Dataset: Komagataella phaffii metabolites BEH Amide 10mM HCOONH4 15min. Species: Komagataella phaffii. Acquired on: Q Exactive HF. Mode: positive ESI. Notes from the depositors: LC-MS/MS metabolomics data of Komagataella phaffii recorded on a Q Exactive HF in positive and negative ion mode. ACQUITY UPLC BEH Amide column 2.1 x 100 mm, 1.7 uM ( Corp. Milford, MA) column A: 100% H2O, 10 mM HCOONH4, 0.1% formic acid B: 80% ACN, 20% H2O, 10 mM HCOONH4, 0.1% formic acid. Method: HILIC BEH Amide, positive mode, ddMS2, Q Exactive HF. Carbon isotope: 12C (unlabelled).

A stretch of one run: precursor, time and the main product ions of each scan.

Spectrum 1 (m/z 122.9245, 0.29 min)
101.1192/100; 50.0258/91; 101.0810/89

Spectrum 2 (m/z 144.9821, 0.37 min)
121.9662/100; 62.9292/16; 144.9821/16; 103.9556/4; 132.0875/3; 50.0008/3

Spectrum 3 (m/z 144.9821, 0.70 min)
121.9661/100; 62.9292/16; 144.9822/16; 103.9552/4; 125.0189/4; 119.8645/3; 119.8595/3; 77.8814/3

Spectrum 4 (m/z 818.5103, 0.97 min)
184.0735/100; 162.9558/51; 86.0965/46; 89.0597/5; 635.4630/5; 597.4885/4; 185.0770/4; 344.3163/3; 624.4112/3

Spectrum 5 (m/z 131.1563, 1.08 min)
75.0998/100; 74.0964/99; 57.0701/82; 58.0735/80

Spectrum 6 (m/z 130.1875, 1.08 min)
74.0964/100; 57.0701/76

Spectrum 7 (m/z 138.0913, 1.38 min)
138.0914/100; 77.8736/2

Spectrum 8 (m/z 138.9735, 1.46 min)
138.9735/100; 121.0398/11; 90.9524/5; 82.0056/2; 51.0562/2

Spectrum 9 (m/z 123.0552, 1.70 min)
123.0554/100; 82.0650/15; 80.0494/10

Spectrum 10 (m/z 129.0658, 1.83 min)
87.0554/100; 59.9892/5

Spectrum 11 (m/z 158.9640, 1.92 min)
141.1025/100; 90.9768/99; 125.0897/22; 56.0613/20; 66.0270/19

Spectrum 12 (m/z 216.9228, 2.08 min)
80.9479/100; 90.9767/29; 140.9349/6

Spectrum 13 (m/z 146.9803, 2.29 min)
123.9644/100; 146.9805/18; 64.9274/16

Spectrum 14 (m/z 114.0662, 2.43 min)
114.0662/100; 86.0713/14; 58.3326/7; 101.4651/6; 88.5575/6; 52.7971/6; 67.4656/6; 59.8471/6; 75.4356/5

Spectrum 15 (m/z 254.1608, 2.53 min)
195.1130/100; 254.1611/98; 196.1700/20; 194.1291/14; 225.1963/12; 157.9158/4; 248.1854/4; 204.1575/4; 58.0222/4; 50.0768/4; 136.0405/4

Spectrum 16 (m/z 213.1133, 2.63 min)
213.1135/100; 96.9219/11; 196.0611/8; 155.1264/5; 88.0754/4; 51.9744/4; 76.8796/4; 75.0711/4; 188.9504/4; 137.9942/4; 51.0029/4; 59.0126/3

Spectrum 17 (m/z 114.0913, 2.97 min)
114.0914/100; 86.0714/33; 101.1385/15

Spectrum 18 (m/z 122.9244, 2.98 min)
51.0234/100; 105.9427/95; 66.9818/72

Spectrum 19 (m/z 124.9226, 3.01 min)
84.0444/100; 83.0602/16; 88.0677/7; 92.0180/6

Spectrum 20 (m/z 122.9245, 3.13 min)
80.0494/100; 67.0803/97; 50.9229/93; 70.0895/83

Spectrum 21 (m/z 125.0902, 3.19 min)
125.0901/100; 84.0443/28; 83.0601/2; 91.9734/2; 97.0756/2

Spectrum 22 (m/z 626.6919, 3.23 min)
206.8859/100; 122.9244/72; 290.8469/10

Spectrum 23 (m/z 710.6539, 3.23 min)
206.8859/100; 122.9244/50; 290.8469/18

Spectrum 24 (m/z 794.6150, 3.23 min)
206.8859/100; 122.9244/40; 290.8470/33

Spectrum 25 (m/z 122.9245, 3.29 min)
88.5086/100; 119.2046/94; 50.7721/89; 52.2736/86; 50.2303/83; 70.1822/82; 65.6244/82; 55.1518/78; 75.3649/76; 57.6974/74; 59.8749/70

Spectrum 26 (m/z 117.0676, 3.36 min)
71.0686/100; 70.0652/29

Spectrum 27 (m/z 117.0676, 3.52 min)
71.0685/100; 70.0652/26

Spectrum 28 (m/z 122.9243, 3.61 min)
80.0494/100; 106.0289/57; 113.0426/21

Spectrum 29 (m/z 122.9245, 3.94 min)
82.0652/100; 103.0689/23

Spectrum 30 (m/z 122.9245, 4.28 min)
72.0796/100; 93.9162/90
